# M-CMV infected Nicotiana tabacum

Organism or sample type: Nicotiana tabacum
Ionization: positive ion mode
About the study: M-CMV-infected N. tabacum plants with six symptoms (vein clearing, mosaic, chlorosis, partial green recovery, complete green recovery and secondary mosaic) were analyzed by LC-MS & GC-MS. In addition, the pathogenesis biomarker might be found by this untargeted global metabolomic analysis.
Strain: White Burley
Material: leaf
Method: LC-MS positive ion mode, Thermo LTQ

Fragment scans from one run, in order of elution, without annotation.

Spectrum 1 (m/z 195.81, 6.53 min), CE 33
m/z (Th)	Int.
181.70	5
163.93	100
163.27	8

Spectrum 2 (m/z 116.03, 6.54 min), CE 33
m/z (Th)	Int.
115.81	81
96.84	11
86.83	5
83.84	100
83.06	8

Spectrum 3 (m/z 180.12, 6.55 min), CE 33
m/z (Th)	Int.
163.02	100
161.92	16
160.88	9
151.10	5
148.05	5
146.94	4
135.02	21
133.93	79
132.93	83
131.98	16

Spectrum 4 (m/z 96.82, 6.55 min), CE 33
m/z (Th)	Int.
96.87	100
95.92	51

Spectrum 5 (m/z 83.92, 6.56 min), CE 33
m/z (Th)	Int.
83.78	100

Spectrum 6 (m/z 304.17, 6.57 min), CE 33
m/z (Th)	Int.
286.77	100
286.08	8
198.98	18

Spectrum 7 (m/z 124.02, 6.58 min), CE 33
m/z (Th)	Int.
123.87	61
106.94	100
67.92	7

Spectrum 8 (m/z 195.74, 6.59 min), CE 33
m/z (Th)	Int.
164.01	100

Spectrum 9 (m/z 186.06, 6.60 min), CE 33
m/z (Th)	Int.
171.86	16
170.07	8
168.99	100
168.02	74
167.09	87
158.02	5
156.99	25
153.80	84
153.02	32
150.99	12
150.05	8
149.10	9
143.11	6
139.13	16
138.07	9
122.92	5
110.06	26

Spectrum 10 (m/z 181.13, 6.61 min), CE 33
m/z (Th)	Int.
164.03	5
163.07	32
162.05	7
148.91	11
135.06	24
134.01	100
133.11	77
132.18	6

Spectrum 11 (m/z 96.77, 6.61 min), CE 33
m/z (Th)	Int.
96.87	100
68.99	1

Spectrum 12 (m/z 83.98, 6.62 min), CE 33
m/z (Th)	Int.
83.90	100

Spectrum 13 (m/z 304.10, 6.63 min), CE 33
m/z (Th)	Int.
286.95	100
286.30	19
198.99	19

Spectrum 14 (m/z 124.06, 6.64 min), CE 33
m/z (Th)	Int.
123.92	60
106.90	100
106.03	5
67.83	8

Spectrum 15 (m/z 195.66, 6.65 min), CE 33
m/z (Th)	Int.
181.74	6
176.98	6
163.94	100
163.32	21

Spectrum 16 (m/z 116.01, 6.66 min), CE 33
m/z (Th)	Int.
115.86	90
97.90	4
96.92	17
86.87	6
83.87	100
82.93	8

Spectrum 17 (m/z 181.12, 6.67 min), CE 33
m/z (Th)	Int.
163.99	4
162.97	33
161.88	6
148.99	10
135.00	22
133.97	100
132.98	67
132.07	5

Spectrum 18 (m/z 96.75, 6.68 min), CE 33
m/z (Th)	Int.
96.80	100
69.10	1
54.95	1

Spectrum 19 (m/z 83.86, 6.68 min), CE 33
m/z (Th)	Int.
83.79	100
73.97	1
54.90	1

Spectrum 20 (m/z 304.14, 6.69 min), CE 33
m/z (Th)	Int.
286.89	100
199.04	16

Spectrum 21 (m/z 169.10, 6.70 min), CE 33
m/z (Th)	Int.
152.07	10
151.07	32
149.98	10
141.06	100
139.98	8
136.84	6
123.08	7
121.91	7

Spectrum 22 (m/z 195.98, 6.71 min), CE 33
m/z (Th)	Int.
181.61	5
177.13	4
163.89	100

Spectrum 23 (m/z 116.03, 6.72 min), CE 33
m/z (Th)	Int.
115.85	81
96.89	16
87.97	4
86.87	6
83.89	100
82.99	6

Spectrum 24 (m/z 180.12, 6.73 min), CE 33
m/z (Th)	Int.
163.02	100
162.06	17
161.06	10
150.95	6
146.88	6
135.05	21
134.07	84
133.01	85
132.00	12

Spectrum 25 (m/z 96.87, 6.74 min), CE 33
m/z (Th)	Int.
96.92	100
68.98	1

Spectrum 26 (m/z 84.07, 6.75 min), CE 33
m/z (Th)	Int.
83.84	100
82.93	2

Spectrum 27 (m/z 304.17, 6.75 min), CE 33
m/z (Th)	Int.
286.82	100
199.09	16

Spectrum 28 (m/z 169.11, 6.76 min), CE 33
m/z (Th)	Int.
152.16	10
151.07	28
150.03	11
140.92	100
139.96	8
136.97	4
123.03	6
122.03	7

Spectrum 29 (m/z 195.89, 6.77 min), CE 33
m/z (Th)	Int.
181.68	4
177.06	4
163.82	100

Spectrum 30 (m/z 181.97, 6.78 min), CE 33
m/z (Th)	Int.
164.01	10
163.05	7
148.95	5
136.06	6
135.02	39
134.05	100
133.11	50
